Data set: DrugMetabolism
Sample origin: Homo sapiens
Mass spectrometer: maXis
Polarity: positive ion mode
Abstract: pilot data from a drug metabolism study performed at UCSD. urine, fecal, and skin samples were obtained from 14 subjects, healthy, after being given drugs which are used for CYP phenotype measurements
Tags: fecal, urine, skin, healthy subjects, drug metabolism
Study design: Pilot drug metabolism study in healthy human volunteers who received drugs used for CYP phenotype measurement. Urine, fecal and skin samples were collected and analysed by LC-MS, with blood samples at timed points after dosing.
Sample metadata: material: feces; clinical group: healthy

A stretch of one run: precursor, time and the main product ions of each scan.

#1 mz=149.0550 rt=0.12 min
peak_mz	Rel. Int.
149.057	1.000
130.011	0.141
105.029	0.319

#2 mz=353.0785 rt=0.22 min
peak_mz	Rel. Int.
353.078	1.000
304.991	0.151
274.954	0.137
273.062	0.127
272.064	0.207
264.964	0.134
264.075	0.241
191.037	0.354
183.047	0.110
173.043	0.120

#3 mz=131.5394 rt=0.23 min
peak_mz	Rel. Int.
128.017	0.610
119.010	0.831
110.010	1.000
106.977	0.424
98.971	0.542
97.026	0.593
85.040	0.441
84.999	0.491
84.952	0.475
82.012	0.525

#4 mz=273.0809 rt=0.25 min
peak_mz	Rel. Int.
264.088	0.680
263.062	0.851
254.109	0.601
245.053	0.547
203.040	0.984
200.050	0.484
183.053	1.000
155.016	0.484
141.061	0.664
127.034	0.531

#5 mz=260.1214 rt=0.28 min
peak_mz	Rel. Int.
260.124	1.000
241.018	0.098
227.112	0.098
220.974	0.081
216.122	0.182
144.064	0.074
134.020	0.115
105.029	0.199
99.039	0.088
84.074	0.098

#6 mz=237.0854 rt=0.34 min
peak_mz	Rel. Int.
237.087	0.520
227.076	0.062
210.086	0.084
209.087	0.249
164.065	0.056
163.073	0.075
143.043	1.000
122.056	0.120
115.046	0.614
85.035	0.141

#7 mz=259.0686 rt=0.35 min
peak_mz	Rel. Int.
259.067	0.845
244.012	0.500
242.110	0.552
218.906	0.552
182.049	0.448
180.079	0.448
175.006	0.517
165.019	0.448
146.092	1.000
141.063	0.500

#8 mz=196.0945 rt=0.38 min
peak_mz	Rel. Int.
196.093	1.000
178.092	0.078
173.084	0.083
172.979	0.108
169.061	0.064
160.096	0.089
151.029	0.075
137.056	0.058
101.056	0.239
96.040	0.333

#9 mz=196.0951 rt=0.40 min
peak_mz	Rel. Int.
196.095	1.000
193.001	0.047
177.113	0.024
173.091	0.026
172.947	0.025
155.967	0.032
153.959	0.022
106.033	0.032
101.056	0.160
96.041	0.160

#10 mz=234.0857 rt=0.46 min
peak_mz	Rel. Int.
234.088	1.000
217.043	0.183
190.049	0.086
189.062	0.261
174.053	0.104
163.084	0.219
162.050	0.118
161.071	0.164
147.101	0.091
140.044	0.731

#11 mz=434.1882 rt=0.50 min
peak_mz	Rel. Int.
434.190	1.000
418.158	0.054
417.155	0.084
416.182	0.110
374.177	0.051
361.042	0.049
343.151	0.049
336.109	0.051
326.218	0.054
232.913	0.057

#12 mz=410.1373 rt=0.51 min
peak_mz	Rel. Int.
410.137	0.257
407.211	0.092
389.351	0.084
382.057	0.086
353.071	0.095
262.128	0.089
205.069	0.308
204.069	1.000
153.974	0.086
128.068	0.089

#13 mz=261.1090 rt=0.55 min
peak_mz	Rel. Int.
261.108	1.000
254.936	0.063
236.948	0.078
200.090	0.057
199.979	0.075
198.091	0.072
190.038	0.093
189.006	0.060
154.996	0.063
139.029	0.051

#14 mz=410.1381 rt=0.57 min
peak_mz	Rel. Int.
377.057	0.070
366.091	0.086
338.910	0.086
332.928	0.097
298.090	0.070
252.957	0.070
217.058	0.078
216.268	0.108
210.993	0.073
204.068	1.000

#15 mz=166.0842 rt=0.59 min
peak_mz	Rel. Int.
166.082	0.541
163.026	0.135
152.034	0.079
146.938	0.055
145.011	0.042
144.966	0.042
125.975	0.050
121.085	0.084
120.077	1.000
118.061	0.050

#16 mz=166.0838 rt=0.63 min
peak_mz	Rel. Int.
166.081	0.400
154.071	0.098
149.048	0.078
146.992	0.095
143.014	0.071
139.015	0.078
133.147	0.071
131.042	0.129
120.077	1.000
105.031	0.071

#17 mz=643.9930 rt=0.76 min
peak_mz	Rel. Int.
622.032	0.895
606.983	0.737
602.012	0.684
556.961	0.763
536.283	0.737
510.953	0.632
504.438	0.974
348.921	0.711
335.959	1.000
331.049	0.632

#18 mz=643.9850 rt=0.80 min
peak_mz	Rel. Int.
641.012	1.000
636.207	0.400
602.002	0.420
600.119	0.600
558.869	0.380
533.028	0.540
490.904	0.460
431.165	0.520
406.922	0.400
315.126	0.520

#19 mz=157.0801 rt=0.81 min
peak_mz	Rel. Int.
157.081	1.000
134.987	0.075
112.085	0.060
106.986	0.102
99.071	0.099
95.013	0.066

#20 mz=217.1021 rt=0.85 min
peak_mz	Rel. Int.
217.103	1.000
160.989	0.049
136.921	0.064
129.975	0.064
105.030	0.144
84.957	0.052

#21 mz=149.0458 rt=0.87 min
peak_mz	Rel. Int.
142.032	0.627
127.021	0.686
105.027	1.000
84.953	0.471

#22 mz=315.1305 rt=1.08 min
peak_mz	Rel. Int.
313.144	0.056
292.035	0.028
223.992	0.031
183.112	0.034
157.080	0.027
150.062	0.153
149.056	1.000
149.032	0.071
148.986	0.024
105.030	0.102

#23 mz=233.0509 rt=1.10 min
peak_mz	Rel. Int.
213.917	0.500
194.076	0.719
105.028	1.000

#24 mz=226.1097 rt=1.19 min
peak_mz	Rel. Int.
207.132	0.533
205.081	0.578
204.965	0.467
195.047	0.444
186.948	0.645
184.962	1.000
179.116	0.555
163.937	0.667
152.066	0.400
110.063	0.378

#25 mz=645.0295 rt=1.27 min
peak_mz	Rel. Int.
645.038	0.964
641.504	0.786
558.096	0.893
444.821	0.928
426.961	0.786
417.929	1.000
406.044	0.750
396.783	0.786
393.974	0.928
284.092	0.893

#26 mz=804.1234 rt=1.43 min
peak_mz	Rel. Int.
779.192	0.053
644.009	0.162
638.240	0.049
493.918	0.043
415.979	0.043
185.101	0.049
184.104	0.094
183.098	1.000
183.061	0.105
143.099	0.053

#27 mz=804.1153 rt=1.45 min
peak_mz	Rel. Int.
747.077	0.040
643.997	0.103
640.862	0.040
626.632	0.059
622.023	0.068
480.020	0.040
454.139	0.049
421.510	0.056
184.099	0.157
183.096	1.000

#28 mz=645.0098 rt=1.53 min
peak_mz	Rel. Int.
645.010	1.000
602.042	0.314
581.852	0.291
546.155	0.291
538.181	0.523
536.992	0.302
524.444	0.302
459.986	0.291
337.746	0.337
337.109	0.488

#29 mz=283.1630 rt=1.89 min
peak_mz	Rel. Int.
283.163	1.000
263.023	0.062
258.007	0.075
231.032	0.070
208.088	0.062
191.016	0.091
183.943	0.083
166.092	0.067
138.055	0.075
105.025	0.096

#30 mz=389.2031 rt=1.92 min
peak_mz	Rel. Int.
389.203	1.000
379.085	0.096
363.111	0.113
328.031	0.113
316.937	0.093
310.923	0.089
282.085	0.089
282.039	0.113
259.106	0.089
222.094	0.103

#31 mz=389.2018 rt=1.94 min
peak_mz	Rel. Int.
389.199	1.000
387.653	0.061
371.068	0.048
350.874	0.048
340.003	0.048
336.156	0.053
302.989	0.051
295.180	0.058
278.109	0.048
128.067	0.046

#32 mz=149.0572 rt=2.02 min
peak_mz	Rel. Int.
149.057	1.000
121.962	0.044
121.065	0.104
105.028	0.139
97.989	0.040

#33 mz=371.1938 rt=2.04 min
peak_mz	Rel. Int.
371.188	1.000
361.141	0.078
337.232	0.073
323.179	0.068
268.131	0.061
246.973	0.068
226.100	0.083
210.104	0.076
208.095	0.071
101.057	0.076

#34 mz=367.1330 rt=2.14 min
peak_mz	Rel. Int.
365.138	1.000
348.165	0.100
288.158	0.066
286.162	0.098
255.101	0.062
250.146	0.087
247.133	0.077
217.071	0.098
201.058	0.055
121.097	0.064

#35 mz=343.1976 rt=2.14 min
peak_mz	Rel. Int.
343.197	1.000
341.175	0.057
313.028	0.038
311.115	0.033
226.114	0.036
199.049	0.048
163.073	0.185
137.092	0.033
105.026	0.073
86.092	0.033

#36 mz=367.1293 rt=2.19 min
peak_mz	Rel. Int.
365.133	1.000
360.946	0.076
360.683	0.098
322.119	0.076
307.112	0.112
294.046	0.068
235.035	0.071
218.091	0.088
201.054	0.088
164.919	0.071

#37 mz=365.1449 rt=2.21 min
peak_mz	Rel. Int.
363.156	0.653
349.167	0.735
347.170	1.000
344.185	0.796
335.299	0.592
330.041	0.714
318.118	0.633
271.125	0.572
162.054	0.714
130.049	0.572

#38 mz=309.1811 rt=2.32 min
peak_mz	Rel. Int.
309.178	1.000
307.157	0.096
290.056	0.087
275.095	0.090
265.123	0.093
240.118	0.093
209.125	0.135
181.099	0.096
160.035	0.084
150.126	0.096

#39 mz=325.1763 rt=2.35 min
peak_mz	Rel. Int.
325.175	1.000
308.124	0.041
281.070	0.034
271.035	0.039
246.949	0.039
225.124	0.068
199.114	0.047
197.096	0.045
196.096	0.072
155.069	0.040

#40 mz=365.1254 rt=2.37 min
peak_mz	Rel. Int.
363.253	1.000
347.123	0.808
340.021	0.681
319.804	0.787
308.153	0.659
304.109	0.681
272.086	0.723
252.078	0.617
198.094	0.638
191.128	0.638

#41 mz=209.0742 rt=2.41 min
peak_mz	Rel. Int.
209.076	1.000
204.949	0.079
199.084	0.572
188.068	0.087
184.965	0.155
179.024	0.085
178.985	0.101
151.031	0.076
149.055	0.321
112.073	0.096

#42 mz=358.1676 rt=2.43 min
peak_mz	Rel. Int.
358.170	1.000
356.284	0.046
341.162	0.033
340.159	0.102
327.078	0.037
285.124	0.039
251.058	0.028
229.096	0.033
213.107	0.030
134.063	0.031

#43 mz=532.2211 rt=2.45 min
peak_mz	Rel. Int.
532.214	1.000
530.245	0.173
529.265	0.109
474.149	0.452
473.145	0.755
473.088	0.224
457.728	0.160
398.169	0.105
269.108	0.116
265.082	0.116

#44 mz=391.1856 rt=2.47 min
peak_mz	Rel. Int.
391.186	1.000
389.673	0.085
389.139	0.115
384.733	0.085
338.801	0.090
285.074	0.090
274.118	0.172
245.050	0.085
206.066	0.076
125.057	0.076

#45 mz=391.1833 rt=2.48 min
peak_mz	Rel. Int.
391.187	1.000
385.673	0.084
358.084	0.084
274.725	0.087
246.102	0.099
245.143	0.084
233.076	0.127
188.073	0.181
184.042	0.179
166.036	0.084

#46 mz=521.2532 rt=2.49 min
peak_mz	Rel. Int.
521.257	1.000
518.535	0.082
504.263	0.059
474.237	0.059
405.072	0.059
337.111	0.118
289.057	0.063
263.104	0.080
263.049	0.114
182.080	0.061

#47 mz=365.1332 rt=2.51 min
peak_mz	Rel. Int.
365.135	1.000
363.180	0.051
292.072	0.050
273.088	0.093
259.235	0.056
252.130	0.055
249.027	0.043
194.076	0.043
136.039	0.060
134.053	0.043

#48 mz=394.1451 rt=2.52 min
peak_mz	Rel. Int.
394.149	0.089
376.135	0.087
352.126	0.102
342.117	0.092
337.104	0.200
211.114	0.099
188.070	1.000
185.017	0.082
171.038	0.082
130.997	0.087

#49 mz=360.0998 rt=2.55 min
peak_mz	Rel. Int.
360.105	1.000
358.236	0.175
327.120	0.161
320.096	0.113
305.156	0.127
210.104	0.120
180.034	0.134
163.068	0.110
150.062	0.110
149.069	0.378

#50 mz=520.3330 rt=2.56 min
peak_mz	Rel. Int.
518.166	0.356
503.304	1.000
380.115	0.383
379.800	0.278
361.194	0.278
338.113	0.313
337.102	0.461
279.153	0.365
177.111	0.530
133.081	0.365

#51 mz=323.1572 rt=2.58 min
peak_mz	Rel. Int.
321.120	0.109
291.699	0.115
281.074	0.127
276.162	0.139
183.081	0.151
182.078	1.000
164.063	0.112
127.082	0.118
126.088	0.103
124.071	0.112

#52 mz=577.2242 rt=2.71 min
peak_mz	Rel. Int.
577.230	1.000
571.659	0.089
567.322	0.084
532.162	0.113
365.139	0.139
337.101	0.418
303.180	0.117
267.157	0.418
261.111	0.087
208.129	0.082

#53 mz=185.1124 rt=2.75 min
peak_mz	Rel. Int.
185.112	1.000
174.071	0.107
167.106	0.045
163.101	0.047
155.063	0.077
133.055	0.087
132.965	0.062
127.092	0.159
117.976	0.067
107.080	0.060

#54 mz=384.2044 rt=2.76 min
peak_mz	Rel. Int.
384.204	1.000
382.184	0.043
363.183	0.029
342.157	0.028
312.063	0.031
274.080	0.036
195.118	0.030
176.125	0.029
133.084	0.056
133.052	0.030

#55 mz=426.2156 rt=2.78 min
peak_mz	Rel. Int.
426.215	1.000
362.029	0.079
328.663	0.077
323.073	0.089
233.082	0.125
180.099	0.079
173.062	0.079
146.075	0.087
124.071	0.093
111.044	0.081

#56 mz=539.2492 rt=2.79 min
peak_mz	Rel. Int.
539.250	0.191
537.265	0.031
509.161	0.028
416.172	0.052
415.170	0.233
414.165	1.000
303.166	0.030
263.080	0.034
248.091	0.037
180.099	0.170

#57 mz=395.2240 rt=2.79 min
peak_mz	Rel. Int.
337.101	0.376
293.046	0.212
278.146	0.224
274.135	0.261
272.124	1.000
221.136	0.339
187.062	0.230
166.084	0.261
144.073	0.661
133.082	0.345

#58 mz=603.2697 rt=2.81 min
peak_mz	Rel. Int.
601.192	0.120
509.236	0.089
417.158	0.115
416.162	0.310
415.167	1.000
414.116	0.098
293.187	0.113
263.078	0.197
245.066	0.215
227.059	0.368

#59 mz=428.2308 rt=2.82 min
peak_mz	Rel. Int.
428.228	1.000
425.724	0.074
425.234	0.049
305.190	0.109
197.088	0.047
188.102	0.049
181.116	0.058
180.101	0.239
166.088	0.051
144.069	0.047

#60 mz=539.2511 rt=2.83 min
peak_mz	Rel. Int.
539.255	0.188
537.318	0.071
416.167	0.107
415.168	0.266
414.168	1.000
261.161	0.070
248.090	0.117
230.067	0.068
207.074	0.071
180.100	0.414

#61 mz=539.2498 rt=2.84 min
peak_mz	Rel. Int.
539.248	0.220
416.168	0.040
415.169	0.258
414.165	1.000
248.094	0.020
235.067	0.085
217.059	0.104
189.063	0.028
181.103	0.020
180.100	0.359

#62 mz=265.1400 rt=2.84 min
peak_mz	Rel. Int.
265.139	1.000
257.033	0.058
255.085	0.058
241.094	0.081
229.043	0.078
207.138	0.058
202.074	0.063
195.961	0.056
192.057	0.065
170.094	0.072

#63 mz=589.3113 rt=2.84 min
peak_mz	Rel. Int.
589.317	1.000
586.850	0.098
586.798	0.128
586.300	0.217
578.318	0.098
434.694	0.092
395.183	0.083
342.092	0.072
337.143	0.074
239.152	0.074

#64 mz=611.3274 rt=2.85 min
peak_mz	Rel. Int.
611.334	1.000
609.312	0.098
608.816	0.111
608.321	0.125
486.257	0.107
471.256	0.079
470.262	0.085
345.171	0.082
344.167	0.089
343.168	0.063

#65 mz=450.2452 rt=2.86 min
peak_mz	Rel. Int.
450.245	1.000
448.237	0.166
431.196	0.081
339.149	0.078
293.190	0.128
248.153	0.088
177.131	0.076
133.101	0.071
130.054	0.071
89.053	0.131

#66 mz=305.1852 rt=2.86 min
peak_mz	Rel. Int.
305.188	0.823
287.171	0.097
245.163	0.135
213.083	0.110
181.106	0.227
180.099	1.000
166.085	0.223
138.088	0.166
124.072	0.127
95.080	0.073

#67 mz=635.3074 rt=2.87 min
peak_mz	Rel. Int.
635.306	0.382
633.334	1.000
633.228	0.053
631.823	0.060
570.642	0.054
344.165	0.173
343.167	0.240
181.126	0.056
177.112	0.080
85.060	0.053

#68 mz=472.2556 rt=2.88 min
peak_mz	Rel. Int.
472.260	1.000
470.224	0.120
469.247	0.152
442.208	0.076
347.170	0.272
277.029	0.076
180.100	0.098
133.085	0.085
126.091	0.098
89.057	0.096

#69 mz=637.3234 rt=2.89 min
peak_mz	Rel. Int.
637.324	1.000
635.295	0.027
633.849	0.026
513.239	0.032
512.237	0.052
470.261	0.044
469.256	0.071
345.177	0.075
344.171	0.269
343.166	0.140

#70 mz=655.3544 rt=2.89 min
peak_mz	Rel. Int.
655.349	1.000
652.885	0.150
652.843	0.140
338.103	0.267
337.105	0.565
332.205	0.221
331.203	0.429
322.107	0.292
278.120	0.172
206.114	0.267

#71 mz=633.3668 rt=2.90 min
peak_mz	Rel. Int.
525.367	0.148
512.238	0.253
469.254	0.675
344.170	0.657
343.166	1.000
319.154	0.166
180.103	0.177
177.112	0.162
133.078	0.394
124.077	0.159

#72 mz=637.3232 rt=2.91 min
peak_mz	Rel. Int.
637.321	1.000
510.235	0.071
470.266	0.075
469.247	0.079
447.154	0.075
345.172	0.128
344.171	0.443
343.163	0.193
303.171	0.066
89.058	0.088

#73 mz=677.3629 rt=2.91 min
peak_mz	Rel. Int.
677.368	0.879
675.366	0.180
674.912	0.164
674.857	0.152
674.351	0.480
439.139	0.152
365.136	1.000
337.109	0.457
305.183	0.160
133.083	0.188

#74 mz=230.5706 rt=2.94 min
peak_mz	Rel. Int.
225.062	0.130
215.021	0.295
207.054	0.150
197.012	0.528
179.000	0.547
163.026	0.170
160.988	0.210
149.054	0.223
145.012	0.114
105.029	1.000

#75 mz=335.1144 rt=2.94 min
peak_mz	Rel. Int.
285.065	0.043
267.052	0.068
249.040	0.028
232.064	0.024
231.071	0.056
230.069	1.000
207.052	0.032
149.056	0.029
105.028	0.040

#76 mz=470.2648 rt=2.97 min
peak_mz	Rel. Int.
470.265	1.000
468.317	0.029
468.251	0.027
347.190	0.021
346.184	0.091
345.180	0.272
303.175	0.022
271.141	0.023
261.110	0.027
180.102	0.042

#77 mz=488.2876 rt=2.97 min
peak_mz	Rel. Int.
488.285	1.000
486.268	0.066
474.356	0.202
389.117	0.064
303.166	0.073
279.125	0.054
197.111	0.172
196.108	0.546
180.100	0.086
178.096	0.097

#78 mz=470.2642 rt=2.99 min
peak_mz	Rel. Int.
470.265	1.000
468.307	0.341
468.267	0.081
467.248	0.115
347.186	0.087
345.180	0.254
283.040	0.085
263.123	0.079
233.043	0.069
180.098	0.075

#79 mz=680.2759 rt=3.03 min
peak_mz	Rel. Int.
680.271	0.256
555.190	0.300
448.195	0.145
447.197	0.166
365.134	0.222
332.206	0.177
331.200	1.000
322.113	0.357
278.119	0.286
208.133	0.226

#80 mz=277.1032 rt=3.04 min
peak_mz	Rel. Int.
277.103	1.000
275.277	0.084
265.103	0.145
258.092	0.068
254.077	0.077
251.083	0.051
232.075	0.056
180.157	0.054
166.073	0.084
127.073	0.070

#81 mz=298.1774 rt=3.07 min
peak_mz	Rel. Int.
298.177	0.503
269.137	0.058
267.178	0.065
224.127	0.056
166.085	0.085
127.089	0.138
126.087	1.000
125.082	0.056
85.059	0.056
83.082	0.271

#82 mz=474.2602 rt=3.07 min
peak_mz	Rel. Int.
474.256	0.561
347.157	0.061
326.657	0.072
326.150	0.120
305.185	0.171
303.163	0.072
293.186	0.072
181.105	0.179
181.064	0.054
180.099	1.000

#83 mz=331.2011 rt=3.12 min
peak_mz	Rel. Int.
331.201	0.409
298.064	0.043
209.135	0.065
208.132	1.000
207.122	0.099
206.117	0.305
192.099	0.049
150.064	0.043
149.057	0.355
148.110	0.042

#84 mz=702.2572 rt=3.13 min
peak_mz	Rel. Int.
644.000	0.116
469.178	0.100
425.183	0.167
380.215	0.135
379.198	0.135
355.198	0.223
354.179	0.133
353.181	1.000
230.113	0.102
131.082	0.102

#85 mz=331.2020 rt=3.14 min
peak_mz	Rel. Int.
331.204	0.460
310.157	0.069
265.074	0.088
215.087	0.065
209.134	0.190
208.133	1.000
206.116	0.276
149.055	0.517
148.103	0.125
134.096	0.134

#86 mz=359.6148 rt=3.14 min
peak_mz	Rel. Int.
342.124	0.370
318.124	0.209
317.148	0.205
316.149	0.165
314.135	0.151
284.084	0.313
283.090	1.000
199.090	0.182
144.010	0.172
140.052	0.219

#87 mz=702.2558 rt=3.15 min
peak_mz	Rel. Int.
702.252	0.167
659.270	0.120
658.258	0.115
644.009	0.143
469.183	0.121
425.184	0.662
379.198	0.126
354.187	0.339
353.181	1.000
331.191	0.144

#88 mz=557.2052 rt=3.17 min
peak_mz	Rel. Int.
326.127	0.048
325.130	0.085
324.127	0.389
280.136	0.095
264.101	0.030
246.147	0.045
234.081	0.026
209.135	0.118
208.132	1.000
148.107	0.027

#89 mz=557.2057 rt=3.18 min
peak_mz	Rel. Int.
540.382	0.090
534.186	0.113
433.396	0.115
387.228	0.096
337.105	0.104
331.132	0.124
324.126	0.332
209.136	0.417
208.131	1.000
180.104	0.121

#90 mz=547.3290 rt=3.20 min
peak_mz	Rel. Int.
547.328	1.000
545.311	0.083
423.246	0.135
422.289	0.056
422.246	0.219
338.108	0.082
337.106	0.244
298.166	0.207
297.160	0.188
180.100	0.055

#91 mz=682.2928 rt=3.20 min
peak_mz	Rel. Int.
405.222	0.125
365.139	0.242
337.107	0.107
334.220	0.195
333.217	1.000
332.205	0.133
331.203	0.389
293.186	0.073
209.136	0.166
208.131	0.634

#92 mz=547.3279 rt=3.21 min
peak_mz	Rel. Int.
547.327	1.000
422.249	0.307
338.104	0.118
337.104	0.868
298.164	0.146
272.155	0.123
233.080	0.146
210.118	0.102
180.100	0.202
155.093	0.105

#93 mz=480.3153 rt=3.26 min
peak_mz	Rel. Int.
480.312	0.504
478.294	0.191
453.170	0.123
397.218	0.132
382.345	1.000
380.328	0.212
359.168	0.138
305.183	0.138
303.172	0.175
180.101	0.286

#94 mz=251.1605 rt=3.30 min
peak_mz	Rel. Int.
251.160	1.000
230.078	0.079
215.082	0.070
197.014	0.067
191.103	0.064
178.997	0.067
161.001	0.064
151.071	0.061
151.005	0.102
136.918	0.082

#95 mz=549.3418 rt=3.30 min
peak_mz	Rel. Int.
549.343	0.469
547.355	0.116
425.259	0.116
424.258	0.242
338.100	0.345
337.103	1.000
301.189	0.213
299.173	0.145
181.105	0.104
180.102	0.109

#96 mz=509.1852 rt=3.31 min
peak_mz	Rel. Int.
509.188	0.728
428.708	0.109
304.120	0.562
303.114	1.000
260.143	0.207
259.145	0.286
195.097	0.106
180.096	0.114
108.059	0.109
105.026	0.104

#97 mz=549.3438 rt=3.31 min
peak_mz	Rel. Int.
549.345	1.000
547.318	0.180
426.259	0.092
425.270	0.131
425.243	0.131
338.114	0.104
337.104	0.535
301.186	0.158
300.182	0.517
299.177	0.301

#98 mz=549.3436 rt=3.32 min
peak_mz	Rel. Int.
549.340	1.000
547.322	0.146
427.241	0.072
425.264	0.088
338.102	0.083
337.103	0.488
301.184	0.085
300.183	0.224
299.169	0.189
261.112	0.094

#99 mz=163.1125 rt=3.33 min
peak_mz	Rel. Int.
163.112	0.135
158.006	0.078
151.070	0.099
149.060	0.223
145.099	0.078
140.055	0.092
129.048	0.124
106.032	0.089
105.028	1.000

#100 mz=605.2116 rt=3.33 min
peak_mz	Rel. Int.
480.135	0.366
366.135	0.179
365.134	1.000
351.072	0.085
337.103	0.162
303.173	0.094
301.150	0.092
291.165	0.177
263.174	0.085
180.111	0.167

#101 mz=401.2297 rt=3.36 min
peak_mz	Rel. Int.
387.215	0.713
374.210	0.381
338.688	0.177
304.176	0.152
303.170	0.747
291.170	0.251
276.142	0.612
180.099	1.000
166.084	0.550
148.106	0.145

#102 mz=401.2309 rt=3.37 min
peak_mz	Rel. Int.
387.215	0.382
375.209	0.236
374.204	0.204
338.687	0.335
303.170	0.519
291.168	0.339
276.146	0.448
180.099	1.000
166.083	0.599
126.088	0.150

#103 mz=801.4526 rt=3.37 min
peak_mz	Rel. Int.
801.454	0.184
513.304	0.220
512.295	0.255
511.290	1.000
499.291	0.549
387.213	0.266
304.176	0.160
303.171	0.528
209.127	0.191
180.099	0.359

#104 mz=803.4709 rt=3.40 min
peak_mz	Rel. Int.
803.477	0.351
514.316	0.309
513.306	0.907
512.292	0.365
511.291	1.000
501.307	0.317
499.290	0.618
305.185	0.274
303.168	0.613
180.100	0.380

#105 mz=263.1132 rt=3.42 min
peak_mz	Rel. Int.
263.113	0.398
261.306	0.022
261.110	1.000
214.123	0.024
139.078	0.037

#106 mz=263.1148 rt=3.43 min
peak_mz	Rel. Int.
263.114	0.305
261.109	1.000
253.022	0.022
83.080	0.021

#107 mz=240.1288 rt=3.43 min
peak_mz	Rel. Int.
164.075	0.088
163.073	1.000
123.040	0.022
117.087	0.109
105.030	0.268

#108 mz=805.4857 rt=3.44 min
peak_mz	Rel. Int.
805.485	0.170
514.331	0.129
514.300	0.134
513.311	1.000
511.303	0.162
501.313	0.346
305.188	0.346
289.130	0.151
209.128	0.235
180.101	0.293

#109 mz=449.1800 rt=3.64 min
peak_mz	Rel. Int.
449.179	1.000
447.255	0.157
446.317	0.095
419.513	0.112
410.314	0.101
402.355	0.112
383.301	0.092
213.082	0.092
149.060	0.115
149.020	0.204

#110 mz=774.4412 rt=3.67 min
peak_mz	Rel. Int.
771.332	0.158
485.278	0.173
484.281	0.511
482.263	1.000
357.187	0.413
306.185	0.161
305.179	0.228
303.171	0.356
181.101	0.261
180.100	0.337

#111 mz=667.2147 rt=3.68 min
peak_mz	Rel. Int.
622.026	0.045
374.733	0.059
354.096	0.163
353.099	1.000
349.198	0.048
338.106	0.226
337.103	0.728
290.348	0.045
221.147	0.057
191.119	0.063

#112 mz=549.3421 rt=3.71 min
peak_mz	Rel. Int.
549.338	0.245
547.365	0.117
338.109	0.083
337.103	0.156
306.185	0.134
305.185	0.374
258.168	0.136
257.164	0.882
181.101	0.077
180.099	1.000

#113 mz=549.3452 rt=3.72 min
peak_mz	Rel. Int.
549.341	0.407
547.319	0.179
424.253	0.100
337.102	0.529
306.186	0.271
305.186	0.484
258.168	0.160
257.164	1.000
181.104	0.196
180.100	0.968

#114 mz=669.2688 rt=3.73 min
peak_mz	Rel. Int.
669.275	0.423
667.304	0.089
610.244	0.132
609.254	0.130
457.068	0.085
405.072	0.089
354.099	0.083
353.100	0.508
338.113	0.213
337.107	1.000

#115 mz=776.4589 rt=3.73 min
peak_mz	Rel. Int.
776.464	0.190
513.538	0.105
508.260	0.099
485.283	0.576
484.276	1.000
484.118	0.099
359.199	0.143
305.193	0.260
253.134	0.108
180.099	0.766

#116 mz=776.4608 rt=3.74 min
peak_mz	Rel. Int.
773.352	0.108
485.286	0.370
484.277	1.000
415.204	0.108
359.200	0.245
354.142	0.108
306.188	0.149
305.184	0.350
235.154	0.099
180.103	0.423

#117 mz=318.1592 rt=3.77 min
peak_mz	Rel. Int.
242.072	0.076
224.058	0.201
206.044	0.177
181.101	0.191
180.100	1.000
149.061	0.054
136.110	0.047
126.085	0.062
121.082	0.062
83.084	0.072

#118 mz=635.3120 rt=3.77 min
peak_mz	Rel. Int.
635.311	1.000
633.301	0.112
511.230	0.149
510.227	0.365
456.216	0.215
368.158	0.114
367.152	0.107
349.142	0.365
331.135	0.119
180.101	0.255
